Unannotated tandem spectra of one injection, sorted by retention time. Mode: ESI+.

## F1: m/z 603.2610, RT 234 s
181.1100 / 6, 243.1627 / 7, 261.1124 / 26, 289.1032 / 8, 326.1773 / 7, 345.2166 / 6, 365.1360 / 100, 366.1403 / 23, 367.1398 / 7, 601.3077 / 7

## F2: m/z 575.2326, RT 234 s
149.0961 / 8, 233.0754 / 6, 261.1097 / 24, 262.1138 / 7, 277.1439 / 6, 308.0688 / 6, 335.2307 / 7, 337.1047 / 100, 338.1096 / 37, 365.1346 / 8

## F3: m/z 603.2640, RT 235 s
129.1066 / 10, 157.1005 / 9, 166.0616 / 9, 214.1263 / 10, 291.1418 / 11, 365.1361 / 100, 366.1371 / 32, 430.4497 / 12, 445.1678 / 10, 460.2656 / 10

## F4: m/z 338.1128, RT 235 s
150.1223 / 14, 205.0911 / 14, 234.1025 / 13, 250.0816 / 16, 252.9352 / 13, 290.1081 / 13, 305.2485 / 13, 306.9565 / 13, 336.1924 / 19, 338.1100 / 100

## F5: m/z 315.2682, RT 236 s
105.0346 / 4, 106.0367 / 2, 149.0591 / 22, 150.0600 / 3, 212.2007 / 100, 213.2036 / 14, 214.2094 / 3, 227.0951 / 1, 313.2025 / 2, 315.2644 / 3

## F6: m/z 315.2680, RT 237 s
105.0337 / 15, 134.1085 / 5, 149.0603 / 39, 150.0633 / 7, 198.1046 / 5, 212.2003 / 100, 213.2035 / 23, 231.2186 / 5, 243.1752 / 5, 252.2244 / 6

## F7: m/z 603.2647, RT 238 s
179.0017 / 5, 261.1089 / 25, 365.1358 / 100, 365.1864 / 6, 366.1406 / 22, 367.1373 / 5, 367.1943 / 5, 385.1155 / 5, 484.1653 / 4, 502.3040 / 4

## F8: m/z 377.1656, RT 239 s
105.0331 / 12, 160.9906 / 5, 178.9992 / 7, 197.0139 / 7, 258.1012 / 100, 258.2339 / 3, 259.1066 / 10, 295.0835 / 5, 296.0897 / 3, 313.0925 / 7

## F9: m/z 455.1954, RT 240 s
123.0833 / 18, 189.0209 / 18, 225.0531 / 18, 242.0848 / 20, 245.0699 / 18, 261.1169 / 32, 261.1559 / 18, 265.0031 / 20, 453.2093 / 100, 453.2734 / 29

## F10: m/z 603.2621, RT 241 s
261.1093 / 19, 297.1021 / 5, 365.1344 / 100, 366.1379 / 28, 367.1438 / 14, 368.2062 / 5, 380.2213 / 5, 466.0077 / 5, 599.5477 / 4, 601.2371 / 6

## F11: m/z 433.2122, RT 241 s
111.0437 / 6, 155.0699 / 18, 218.1072 / 5, 227.1317 / 9, 231.1216 / 5, 389.1762 / 11, 409.0792 / 8, 417.2695 / 6, 431.2668 / 5, 433.2070 / 100

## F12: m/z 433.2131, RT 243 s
155.0692 / 21, 173.0813 / 7, 217.1051 / 6, 227.1258 / 8, 243.1223 / 9, 327.1382 / 6, 389.1815 / 10, 401.2192 / 12, 413.2166 / 8, 433.2073 / 100

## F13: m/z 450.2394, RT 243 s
155.0695 / 15, 193.0937 / 14, 227.1277 / 11, 227.1639 / 9, 261.1270 / 9, 309.1635 / 15, 413.2139 / 17, 433.2052 / 100, 434.2070 / 39, 447.2901 / 11

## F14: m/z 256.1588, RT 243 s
105.0336 / 23, 117.0908 / 10, 123.0445 / 2, 145.0709 / 2, 163.0751 / 100, 164.0789 / 6, 197.0110 / 4, 197.0836 / 4, 215.0240 / 2, 239.1284 / 5

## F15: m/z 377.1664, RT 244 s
160.9914 / 3, 178.9994 / 3, 197.0112 / 4, 197.0838 / 3, 215.0220 / 3, 258.1011 / 100, 259.1031 / 6, 277.0742 / 5, 295.0843 / 6, 313.0978 / 4

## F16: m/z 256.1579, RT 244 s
105.0329 / 15, 117.0005 / 3, 117.0912 / 11, 145.0687 / 3, 163.0757 / 100, 164.0784 / 13, 179.0011 / 3, 197.0084 / 3, 197.0836 / 7, 239.1268 / 5

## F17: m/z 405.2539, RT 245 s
125.0965 / 19, 217.1434 / 64, 227.1279 / 31, 245.1376 / 98, 246.1412 / 17, 369.2277 / 29, 371.1983 / 18, 387.2391 / 100, 388.2405 / 26, 403.2160 / 19

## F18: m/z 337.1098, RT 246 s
97.0412 / 51, 128.0649 / 39, 167.0366 / 45, 171.0771 / 41, 207.8880 / 45, 232.1413 / 41, 311.1542 / 43, 313.1072 / 76, 334.2738 / 43, 335.2211 / 100

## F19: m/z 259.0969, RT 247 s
105.0328 / 8, 106.0852 / 14, 137.1345 / 7, 149.1373 / 7, 163.0774 / 13, 165.0777 / 8, 199.1703 / 56, 200.1720 / 11, 257.2459 / 14, 259.0934 / 100

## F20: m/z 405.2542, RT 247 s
125.0946 / 7, 171.1026 / 10, 189.1112 / 9, 217.1437 / 21, 227.1291 / 30, 245.1386 / 28, 246.1402 / 8, 369.2263 / 40, 387.2383 / 100, 388.2397 / 34

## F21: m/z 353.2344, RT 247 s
101.0619 / 43, 143.1027 / 37, 162.1292 / 35, 169.0831 / 38, 176.1171 / 40, 253.1628 / 37, 289.1098 / 37, 306.2044 / 48, 333.1841 / 40, 351.2109 / 100

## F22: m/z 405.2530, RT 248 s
143.1099 / 14, 171.0989 / 16, 189.1123 / 19, 217.1428 / 28, 227.1278 / 22, 245.1366 / 50, 369.2242 / 30, 370.2348 / 17, 387.2362 / 100, 388.2409 / 25

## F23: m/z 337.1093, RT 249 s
99.0453 / 4, 109.1029 / 4, 171.0330 / 4, 209.1198 / 4, 276.0923 / 4, 310.1241 / 5, 317.2407 / 4, 335.1784 / 6, 335.2170 / 8, 337.1046 / 100

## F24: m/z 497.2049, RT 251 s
117.0693 / 7, 177.1398 / 7, 259.0973 / 12, 261.1102 / 100, 262.1154 / 16, 279.1135 / 7, 305.2224 / 7, 391.1858 / 7, 437.2727 / 8, 497.1975 / 44

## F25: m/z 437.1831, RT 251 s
117.0685 / 8, 235.0984 / 5, 235.1375 / 5, 317.1347 / 12, 377.1564 / 30, 378.1616 / 10, 435.1772 / 10, 435.2340 / 10, 435.2712 / 25, 437.1785 / 100

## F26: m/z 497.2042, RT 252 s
127.1217 / 6, 129.0885 / 6, 175.1169 / 6, 259.0939 / 16, 261.1098 / 100, 262.1105 / 18, 382.1702 / 7, 437.1785 / 10, 495.2521 / 7, 497.1982 / 61

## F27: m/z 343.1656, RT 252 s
105.0342 / 46, 149.0621 / 9, 163.0747 / 100, 164.0743 / 28, 194.1202 / 9, 209.1208 / 9, 230.1138 / 10, 283.0368 / 10, 291.1895 / 11, 313.1040 / 10

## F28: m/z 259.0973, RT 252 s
139.0721 / 3, 143.1099 / 4, 149.1294 / 4, 163.0741 / 5, 164.0754 / 8, 187.1124 / 3, 227.1640 / 3, 230.1404 / 4, 257.2545 / 9, 259.0933 / 100

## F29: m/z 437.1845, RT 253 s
135.0772 / 6, 142.0803 / 8, 189.1331 / 5, 235.1328 / 8, 317.1384 / 7, 377.1576 / 32, 379.1632 / 5, 435.2159 / 7, 435.2676 / 13, 437.1799 / 100

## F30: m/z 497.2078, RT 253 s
147.1144 / 7, 233.1635 / 7, 259.0932 / 87, 260.0970 / 17, 261.1093 / 100, 262.1155 / 15, 278.2273 / 7, 369.1226 / 8, 439.7020 / 7, 495.2178 / 10

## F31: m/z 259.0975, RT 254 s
109.1038 / 4, 114.1058 / 3, 137.0927 / 5, 163.0343 / 3, 164.0800 / 4, 238.1046 / 3, 245.1354 / 3, 247.0848 / 3, 257.2445 / 7, 259.0945 / 100

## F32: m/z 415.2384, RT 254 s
107.0834 / 24, 125.0952 / 29, 171.1033 / 75, 189.1150 / 33, 227.0711 / 24, 227.1264 / 97, 243.1638 / 28, 259.0952 / 32, 261.1097 / 100, 397.2204 / 39

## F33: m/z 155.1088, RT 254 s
95.0874 / 11, 99.0434 / 8, 109.1014 / 100, 110.1054 / 17, 113.0591 / 7, 115.0550 / 5, 119.0840 / 6, 137.0956 / 28, 140.0604 / 6, 155.1057 / 14

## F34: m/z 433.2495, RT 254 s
125.0976 / 12, 171.1016 / 16, 227.1269 / 56, 228.1320 / 8, 245.1390 / 100, 246.1403 / 11, 397.2192 / 18, 415.2330 / 55, 416.2358 / 15, 433.2537 / 8

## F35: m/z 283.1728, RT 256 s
95.0855 / 8, 107.0493 / 100, 133.0644 / 8, 147.0276 / 6, 147.0812 / 15, 187.1097 / 6, 189.1257 / 33, 265.1553 / 6, 281.1534 / 6, 283.1694 / 13

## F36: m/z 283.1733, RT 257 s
107.0493 / 100, 108.0512 / 7, 123.1209 / 4, 131.0507 / 4, 133.0658 / 11, 147.0805 / 11, 167.1421 / 3, 189.0867 / 3, 189.1266 / 31, 190.1299 / 14

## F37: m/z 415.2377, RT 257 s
125.0961 / 15, 171.1007 / 8, 189.1128 / 28, 227.1288 / 26, 235.1367 / 11, 253.0903 / 8, 261.1070 / 7, 397.2208 / 9, 398.2224 / 9, 415.2324 / 100

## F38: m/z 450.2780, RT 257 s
97.1023 / 5, 227.1282 / 52, 228.1318 / 10, 245.1392 / 28, 246.1435 / 8, 397.2207 / 21, 398.2386 / 5, 415.2325 / 100, 416.2379 / 11, 417.2407 / 5

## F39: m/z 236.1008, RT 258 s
105.0345 / 17, 117.0863 / 11, 131.9780 / 8, 149.0646 / 8, 163.0744 / 100, 171.0331 / 12, 189.0445 / 14, 217.9899 / 10, 227.0602 / 13, 236.0991 / 47

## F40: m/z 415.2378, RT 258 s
125.0998 / 26, 171.1015 / 100, 189.1120 / 67, 227.1282 / 86, 228.1351 / 33, 235.1323 / 44, 261.1083 / 26, 379.2534 / 30, 397.2245 / 34, 398.2188 / 27

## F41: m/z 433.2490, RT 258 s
171.1026 / 8, 189.1098 / 7, 227.1270 / 100, 228.1315 / 16, 245.1381 / 45, 246.1428 / 9, 395.2843 / 7, 397.2218 / 22, 415.2323 / 86, 416.2388 / 21

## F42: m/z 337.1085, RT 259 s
109.0697 / 5, 114.9612 / 5, 136.0935 / 4, 211.0921 / 7, 247.1348 / 5, 258.1093 / 5, 300.0579 / 9, 335.1819 / 11, 335.2247 / 6, 337.1047 / 100

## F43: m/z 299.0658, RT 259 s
107.0484 / 57, 108.0531 / 14, 123.0835 / 9, 227.0209 / 12, 257.2469 / 18, 265.1765 / 11, 267.0003 / 11, 281.0479 / 33, 282.0461 / 33, 299.0633 / 100

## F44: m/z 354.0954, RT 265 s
167.0726 / 5, 168.0788 / 4, 169.0889 / 7, 175.0078 / 4, 181.0759 / 6, 260.1416 / 4, 322.6713 / 4, 351.2158 / 13, 352.2174 / 11, 354.0905 / 100

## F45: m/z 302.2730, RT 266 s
107.0723 / 8, 109.1023 / 7, 183.1707 / 19, 236.2375 / 20, 264.2285 / 10, 266.2475 / 100, 267.2512 / 44, 268.2547 / 11, 284.2573 / 16, 300.0549 / 8

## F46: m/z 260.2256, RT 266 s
95.0867 / 19, 106.0870 / 100, 107.0861 / 20, 141.0670 / 19, 155.1447 / 18, 172.0851 / 16, 199.1104 / 16, 199.1682 / 78, 200.1724 / 17, 242.2081 / 17

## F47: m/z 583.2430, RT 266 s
113.0595 / 57, 117.0685 / 100, 128.0612 / 60, 165.1457 / 74, 215.1283 / 66, 260.2346 / 77, 267.1547 / 91, 324.2466 / 81, 523.2117 / 89, 579.3422 / 72

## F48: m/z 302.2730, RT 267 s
109.1008 / 6, 145.1028 / 6, 183.1697 / 7, 185.0835 / 6, 236.2362 / 14, 237.2408 / 8, 248.2394 / 15, 266.2473 / 100, 267.2514 / 25, 284.2572 / 8

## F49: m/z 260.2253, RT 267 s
105.0343 / 31, 106.0866 / 100, 116.0638 / 24, 133.1041 / 25, 199.1676 / 34, 211.0968 / 31, 216.1005 / 26, 224.0730 / 28, 227.0561 / 24, 249.1078 / 25

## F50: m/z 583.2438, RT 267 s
118.0752 / 9, 133.0857 / 10, 207.7878 / 11, 279.8380 / 9, 299.1707 / 9, 337.1070 / 12, 369.6995 / 9, 523.2167 / 11, 580.3446 / 10, 583.2357 / 100

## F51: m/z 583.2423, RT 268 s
115.0614 / 6, 123.0811 / 8, 175.1144 / 6, 261.1094 / 10, 324.0943 / 6, 332.1616 / 6, 379.2488 / 6, 505.2757 / 6, 581.3192 / 10, 583.2363 / 100

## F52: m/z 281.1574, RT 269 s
107.0492 / 44, 123.0453 / 17, 133.0659 / 27, 145.0645 / 20, 171.1148 / 27, 187.1123 / 16, 211.0749 / 55, 213.0912 / 41, 225.0931 / 17, 281.1537 / 100

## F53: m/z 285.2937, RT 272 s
95.0847 / 2, 133.0972 / 2, 148.9941 / 2, 222.0981 / 2, 240.2323 / 50, 241.2343 / 10, 242.2440 / 3, 243.0665 / 2, 272.1125 / 2, 285.2903 / 100

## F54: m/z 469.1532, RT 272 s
109.0281 / 20, 199.0430 / 18, 233.0753 / 18, 261.1117 / 100, 262.1110 / 24, 309.1339 / 18, 324.1014 / 18, 340.1924 / 18, 414.1197 / 20, 467.2746 / 25

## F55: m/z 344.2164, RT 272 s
105.0330 / 27, 163.0749 / 35, 221.1073 / 12, 288.1505 / 12, 300.1678 / 11, 313.1609 / 10, 328.1833 / 32, 329.1830 / 15, 330.1832 / 8, 344.2126 / 100

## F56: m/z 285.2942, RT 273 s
121.1045 / 5, 125.0588 / 4, 135.1211 / 4, 140.0792 / 5, 193.1573 / 4, 213.1963 / 4, 233.0662 / 4, 240.2315 / 100, 241.2356 / 11, 245.1384 / 5

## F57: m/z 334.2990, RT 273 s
104.9176 / 8, 105.0338 / 16, 141.1213 / 7, 149.0599 / 42, 150.0643 / 15, 156.0953 / 7, 160.1339 / 7, 181.0511 / 7, 263.1776 / 8, 334.2941 / 100

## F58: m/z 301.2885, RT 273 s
137.0461 / 3, 183.0846 / 3, 193.0412 / 4, 234.1602 / 3, 240.2319 / 100, 241.2360 / 22, 242.2359 / 6, 273.1598 / 4, 285.2251 / 3, 285.3091 / 3

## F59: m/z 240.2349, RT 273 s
104.0295 / 2, 105.0336 / 13, 115.0060 / 1, 117.0921 / 1, 163.0762 / 15, 183.1735 / 2, 195.1353 / 1, 200.1328 / 1, 237.1010 / 1, 240.2324 / 100

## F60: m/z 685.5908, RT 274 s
106.0775 / 9, 211.1191 / 9, 240.1210 / 10, 240.2325 / 100, 241.2310 / 19, 317.1930 / 11, 343.2944 / 65, 344.3018 / 39, 372.2269 / 11, 685.5863 / 17

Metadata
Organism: Homo sapiens
MS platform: maXis
This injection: material: skin swab
Study: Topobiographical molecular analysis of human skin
